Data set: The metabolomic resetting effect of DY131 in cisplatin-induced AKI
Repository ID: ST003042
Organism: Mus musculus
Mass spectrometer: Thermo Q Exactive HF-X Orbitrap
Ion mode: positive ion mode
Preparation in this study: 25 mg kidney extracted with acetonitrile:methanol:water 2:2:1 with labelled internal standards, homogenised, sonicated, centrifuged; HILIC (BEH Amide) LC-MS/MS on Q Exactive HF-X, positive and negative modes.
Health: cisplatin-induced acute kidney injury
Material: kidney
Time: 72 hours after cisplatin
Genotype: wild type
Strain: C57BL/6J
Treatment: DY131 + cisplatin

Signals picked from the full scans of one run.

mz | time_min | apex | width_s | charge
158.1 | 2.18 | 5.5e4 | 11 | -
82.0 | 2.18 | 5.3e4 | 14 | -
696.4 | 2.19 | 1.8e5 | 13 | 1
399.7 | 2.19 | 5.7e4 | 5 | -
194.2 | 2.21 | 1.1e5 | 37 | -
781.6 | 2.22 | 3.0e5 | 7 | -
399.2 | 2.22 | 8.9e4 | 21 | -
120.1 | 2.22 | 7.8e4 | 5 | -
719.6 | 2.24 | 1.3e5 | 29 | -
137.0 | 2.25 | 1.6e5 | 14 | -
470.1 | 2.27 | 1.7e5 | 9 | -
282.1 | 2.27 | 8.8e4 | 8 | -
187.1 | 2.27 | 7.1e4 | 42 | -
773.6 | 2.27 | 5.6e4 | 12 | -
754.5 | 2.28 | 1.3e5 | 17 | -
100.1 | 2.28 | 1.2e5 | 48 | -
251.1 | 2.28 | 9.0e4 | 10 | -
469.1 | 2.28 | 5.1e4 | 11 | -
702.5 | 2.30 | 1.6e5 | 30 | 1
721.6 | 2.30 | 1.1e5 | 19 | -
200.0 | 2.30 | 9.3e4 | 16 | -
140.1 | 2.31 | 2.6e5 | 9 | -
89.1 | 2.31 | 1.0e5 | 15 | -
368.4 | 2.33 | 3.4e5 | 5 | 1
211.1 | 2.33 | 5.4e4 | 12 | -
188.1 | 2.33 | 3.8e4 | 9 | -
720.6 | 2.34 | 2.2e5 | 30 | -
718.6 | 2.36 | 2.6e5 | 32 | -
208.2 | 2.36 | 2.5e5 | 41 | -
366.3 | 2.36 | 2.2e5 | 5 | -
342.3 | 2.36 | 1.2e5 | 4 | -
218.1 | 2.36 | 5.1e4 | 25 | -
370.7 | 2.37 | 9.7e4 | 14 | -
207.2 | 2.37 | 8.4e4 | 9 | -
210.2 | 2.37 | 4.7e4 | 6 | -
149.1 | 2.37 | 4.5e4 | 12 | -
379.2 | 2.39 | 2.5e5 | 14 | -
379.7 | 2.39 | 9.4e4 | 14 | -
421.8 | 2.39 | 6.7e4 | 16 | -
143.1 | 2.39 | 5.4e4 | 18 | -
